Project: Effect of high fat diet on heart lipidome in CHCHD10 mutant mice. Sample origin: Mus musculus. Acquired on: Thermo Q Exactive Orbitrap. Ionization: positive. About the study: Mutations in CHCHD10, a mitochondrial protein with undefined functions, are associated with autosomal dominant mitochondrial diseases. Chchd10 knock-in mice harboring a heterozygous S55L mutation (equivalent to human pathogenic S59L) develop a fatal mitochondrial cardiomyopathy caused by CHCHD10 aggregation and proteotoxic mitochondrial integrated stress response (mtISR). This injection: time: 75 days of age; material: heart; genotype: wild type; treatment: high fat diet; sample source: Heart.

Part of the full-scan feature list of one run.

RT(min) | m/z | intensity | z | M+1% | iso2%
23.64 | 849.6935 | 1.8e6 | 1 | 68 | -
23.64 | 550.5920 | 1.4e6 | 1 | 48 | -
23.64 | 1054.8789 | 7.3e5 | - | - | -
23.66 | 754.6912 | 2.3e6 | 1 | 59 | 21
23.66 | 897.8636 | 1.7e6 | - | - | -
23.66 | 902.8168 | 1.5e6 | - | - | -
23.66 | 788.6140 | 9.7e5 | - | - | -
23.66 | 897.8462 | 9.1e5 | - | - | -
23.66 | 900.7119 | 7.8e5 | - | - | -
23.66 | 873.6941 | 7.1e5 | - | - | -
23.66 | 1034.8469 | 6.6e5 | - | - | -
23.66 | 870.8405 | 5.7e5 | - | - | -
23.66 | 751.5615 | 2.7e5 | - | - | -
23.68 | 875.7083 | 2.8e6 | 1 | 61 | -
23.68 | 917.6990 | 2.2e6 | 1 | 51 | 24
23.68 | 952.8343 | 2.0e6 | 1 | 70 | -
23.68 | 897.6803 | 1.4e6 | - | - | -
23.68 | 914.7773 | 1.3e6 | 1 | 55 | -
23.68 | 1048.8308 | 1.2e6 | - | - | -
23.68 | 897.6981 | 8.8e5 | - | - | -
23.68 | 877.8032 | 8.6e5 | - | - | -
23.68 | 853.7269 | 7.3e5 | - | - | -
23.70 | 938.8162 | 3.2e6 | - | - | -
23.70 | 915.8212 | 9.0e5 | - | - | -
23.70 | 854.7305 | 7.7e5 | - | - | -
23.70 | 958.7847 | 7.1e5 | - | - | -
23.70 | 1014.8460 | 6.3e5 | - | - | -
23.70 | 547.4717 | 2.9e5 | - | - | -
23.72 | 962.8157 | 1.5e6 | - | - | -
23.72 | 967.7143 | 1.4e6 | 1 | 63 | -
23.72 | 409.3823 | 7.8e5 | - | - | -
23.72 | 597.4878 | 6.9e5 | - | - | -
23.72 | 518.5289 | 6.0e5 | - | - | -
23.74 | 1004.8636 | 3.9e6 | 1 | 72 | -
23.74 | 780.7067 | 3.8e6 | 1 | 57 | -
23.74 | 1016.8623 | 2.2e6 | 1 | 64 | -
23.74 | 988.8310 | 1.2e6 | 1 | 67 | -
23.74 | 1056.8926 | 8.4e5 | - | - | -
23.74 | 1049.8345 | 7.2e5 | - | - | -
23.74 | 891.6825 | 7.1e5 | 1 | 74 | -
23.74 | 932.8394 | 5.5e5 | - | - | -
23.76 | 1030.8780 | 2.8e6 | 1 | 85 | -
23.76 | 977.7566 | 1.5e6 | 1 | 71 | -
23.76 | 941.6992 | 1.2e6 | 1 | 72 | -
23.76 | 1173.8017 | 1.1e6 | 1 | 99 | 59
23.76 | 372.3187 | 9.5e5 | - | - | -
23.76 | 707.6525 | 5.2e5 | - | - | -
23.78 | 806.7222 | 5.0e6 | 1 | 65 | -
23.78 | 426.4664 | 1.2e6 | - | - | -
23.78 | 1050.8466 | 8.9e5 | - | - | -
23.78 | 887.7863 | 8.1e5 | - | - | -
23.78 | 852.7987 | 4.7e5 | - | - | -
23.78 | 482.4046 | 4.6e5 | - | - | -
23.80 | 832.7378 | 3.5e6 | 1 | 61 | -
23.80 | 990.8477 | 2.9e6 | 1 | 81 | -
23.80 | 894.8092 | 1.8e6 | - | - | -
23.80 | 969.7285 | 1.7e6 | 1 | 55 | -
23.80 | 1003.7705 | 8.3e5 | - | - | -
23.80 | 931.7717 | 7.7e5 | - | - | -
23.80 | 986.8147 | 5.3e5 | - | - | -
23.80 | 1082.9096 | 5.0e5 | - | - | -
23.80 | 812.6136 | 3.8e5 | - | - | -
23.80 | 651.5337 | 2.5e5 | - | - | -
23.82 | 1032.8919 | 4.6e6 | 1 | 76 | 20
23.82 | 1024.8307 | 4.2e6 | 1 | 67 | -
23.82 | 920.8239 | 3.6e6 | 1 | 69 | -
23.82 | 964.8316 | 3.5e6 | 1 | 72 | -
23.82 | 1018.8780 | 3.1e6 | - | - | -
23.82 | 906.7588 | 2.0e6 | - | - | -
23.82 | 979.8512 | 1.8e6 | - | - | -
23.82 | 1042.8775 | 7.0e5 | - | - | -
23.82 | 833.8135 | 6.4e5 | - | - | -
23.82 | 864.7618 | 4.3e5 | - | - | -
23.82 | 623.5027 | 2.8e5 | - | - | -
23.84 | 908.7687 | 3.7e6 | 1 | 63 | -
23.84 | 943.7141 | 3.1e6 | 1 | 62 | 30
23.84 | 1058.9052 | 7.8e5 | - | - | -
23.84 | 956.7673 | 5.8e5 | - | - | -
23.86 | 934.7842 | 3.1e6 | 1 | 70 | -
23.86 | 960.7986 | 1.5e6 | 1 | 81 | -
23.86 | 706.6487 | 1.1e6 | - | - | -
23.88 | 825.6945 | 1.2e6 | - | - | -
23.88 | 549.4872 | 1.1e6 | - | - | -
23.88 | 573.4878 | 1.1e6 | - | - | -
23.90 | 931.8486 | 4.4e6 | 1 | 38 | -
23.90 | 904.8283 | 3.8e6 | 1 | 57 | -
23.90 | 851.7092 | 3.7e6 | 1 | 71 | -
23.90 | 890.8160 | 2.4e6 | 1 | 58 | -
23.92 | 881.7592 | 4.7e6 | - | - | -
23.92 | 919.7147 | 3.8e6 | 1 | 65 | -
23.92 | 878.8143 | 1.8e6 | - | - | -
23.92 | 850.7679 | 7.6e5 | - | - | -
23.94 | 882.7597 | 4.3e6 | 1 | 50 | -
23.94 | 769.6681 | 3.7e6 | - | - | -
23.94 | 1044.8914 | 7.3e5 | - | - | -
23.96 | 916.8328 | 5.1e6 | 1 | 71 | -
23.96 | 768.6643 | 4.3e6 | - | - | -
23.96 | 893.6985 | 2.4e6 | 1 | 68 | -
23.96 | 810.5985 | 2.0e6 | 1 | 38 | -
23.96 | 1059.9114 | 5.8e5 | - | - | -
23.98 | 1019.8813 | 3.9e6 | - | - | -
23.98 | 979.7705 | 2.4e6 | - | - | -
24.02 | 782.7225 | 5.1e6 | 1 | 57 | 18
24.02 | 551.5026 | 1.4e6 | - | - | -
24.02 | 991.8466 | 1.3e6 | - | - | -
24.02 | 792.5532 | 1.2e6 | - | - | -
24.02 | 1058.9084 | 1.1e6 | - | - | -
24.04 | 933.7908 | 2.2e6 | - | - | -
24.06 | 967.8485 | 3.7e6 | - | - | -
24.06 | 894.7543 | 1.0e6 | 1 | 89 | -
24.08 | 1026.8450 | 4.4e6 | 1 | 61 | -
24.08 | 371.3153 | 4.1e6 | - | - | -
24.08 | 981.7850 | 1.8e6 | - | - | -
24.08 | 889.7990 | 1.4e6 | - | - | -
24.08 | 409.3819 | 1.3e6 | - | - | -
24.08 | 1046.9086 | 1.1e6 | - | - | -
24.10 | 945.7287 | 3.4e6 | 1 | 71 | 31
24.10 | 962.8153 | 2.8e6 | 1 | 81 | -
24.10 | 971.7445 | 2.2e6 | - | - | -
24.10 | 1060.9244 | 1.4e6 | - | - | -
24.10 | 651.5333 | 1.1e6 | - | - | -
24.12 | 936.7996 | 4.9e6 | 1 | 74 | -
24.12 | 625.5183 | 1.8e6 | - | - | -
24.14 | 908.7758 | 2.1e6 | - | - | -
24.16 | 885.8599 | 3.2e6 | 1 | 84 | -
24.16 | 871.8463 | 1.7e6 | - | - | -
24.18 | 884.7774 | 4.1e6 | - | - | -
24.18 | 549.4873 | 2.4e6 | - | - | -
24.18 | 856.8115 | 2.1e6 | - | - | -
24.20 | 523.4723 | 4.1e6 | - | - | -
24.22 | 896.7178 | 3.4e6 | - | - | -
24.22 | 906.8474 | 3.0e6 | - | - | -
24.24 | 858.7619 | 4.0e6 | - | - | -
24.24 | 892.8296 | 3.0e6 | - | - | -
24.24 | 1029.8639 | 2.9e6 | - | - | -
24.26 | 853.7262 | 4.9e6 | 1 | 54 | -
24.26 | 906.7907 | 4.5e6 | 1 | 86 | -
24.26 | 857.7596 | 4.5e6 | - | - | -
24.26 | 551.5034 | 3.1e6 | 1 | 49 | -
24.28 | 895.7152 | 3.1e6 | - | - | -
24.30 | 921.7285 | 4.3e6 | 1 | 72 | -
24.30 | 965.8335 | 2.6e6 | - | - | -
24.32 | 920.7695 | 2.4e6 | - | - | -
24.32 | 956.7726 | 2.2e6 | - | - | -
24.32 | 606.6536 | 1.8e6 | - | - | -
24.34 | 627.5346 | 1.7e6 | - | - | -
24.34 | 885.7808 | 1.3e6 | - | - | -
24.34 | 991.8495 | 1.2e6 | - | - | -
24.34 | 579.5317 | 4.8e5 | - | - | -
24.36 | 1028.8602 | 2.5e6 | - | - | -
24.36 | 1048.9250 | 1.3e6 | - | - | -
24.36 | 1063.9446 | 1.3e6 | - | - | -
24.36 | 760.5842 | 1.2e6 | - | - | -
24.36 | 811.6033 | 9.0e5 | - | - | -
24.36 | 662.9472 | 5.4e5 | - | - | -
24.38 | 894.7561 | 1.6e6 | - | - | -
24.38 | 663.4528 | 1.4e6 | - | - | -
24.38 | 814.6653 | 8.2e5 | - | - | -
24.38 | 391.2836 | 4.0e5 | - | - | -
24.40 | 1022.9089 | 3.9e6 | 1 | 67 | 27
24.40 | 947.7440 | 2.0e6 | 1 | 88 | -
24.40 | 973.7602 | 1.6e6 | 1 | 61 | -
24.40 | 1007.8751 | 1.1e6 | - | - | -
24.42 | 983.8007 | 2.0e6 | - | - | -
24.42 | 856.7748 | 1.4e6 | - | - | -
24.44 | 1030.8765 | 2.9e6 | 1 | 73 | -
24.44 | 880.7757 | 1.4e6 | - | - | -
24.44 | 372.3187 | 1.1e6 | - | - | -
24.48 | 860.7738 | 1.5e6 | - | - | -
24.52 | 919.8503 | 5.0e6 | - | - | -
24.52 | 903.7456 | 4.8e6 | - | - | -
24.52 | 967.8483 | 1.8e6 | - | - | -
24.54 | 885.7878 | 4.6e6 | 1 | 61 | -
24.54 | 602.5216 | 4.4e6 | - | - | -
24.54 | 961.8469 | 1.2e6 | - | - | -
24.54 | 1014.8794 | 7.6e5 | - | - | -
24.56 | 989.9198 | 3.2e6 | - | - | -
24.56 | 909.8645 | 2.3e6 | - | - | -
24.58 | 882.7948 | 5.1e6 | - | - | -
24.58 | 883.7985 | 4.7e6 | - | - | -
24.58 | 897.7287 | 4.1e6 | 1 | 51 | -
24.58 | 894.8456 | 3.0e6 | - | - | -
24.58 | 629.5496 | 2.1e6 | - | - | -
24.60 | 923.7444 | 4.6e6 | 1 | 67 | -
24.60 | 714.6169 | 3.8e6 | 1 | 55 | -
24.60 | 966.8461 | 3.2e6 | - | - | -
24.60 | 908.8619 | 2.4e6 | - | - | -
24.62 | 958.7906 | 1.7e6 | - | - | -
24.62 | 1037.9298 | 1.2e6 | - | - | -
24.62 | 813.6568 | 1.0e6 | - | - | -
24.64 | 810.5992 | 1.1e6 | - | - | -
24.64 | 786.6000 | 8.7e5 | - | - | -
24.64 | 871.7159 | 8.1e5 | - | - | -
24.66 | 1038.9395 | 2.6e6 | 1 | 67 | -
24.66 | 1022.9105 | 9.6e5 | 1 | 55 | -
24.66 | 627.5337 | 8.5e5 | - | - | -
24.66 | 811.7573 | 7.7e5 | - | - | -
24.66 | 834.6003 | 7.1e5 | - | - | -
24.68 | 934.7871 | 2.4e6 | - | - | -
24.68 | 921.7853 | 1.6e6 | - | - | -
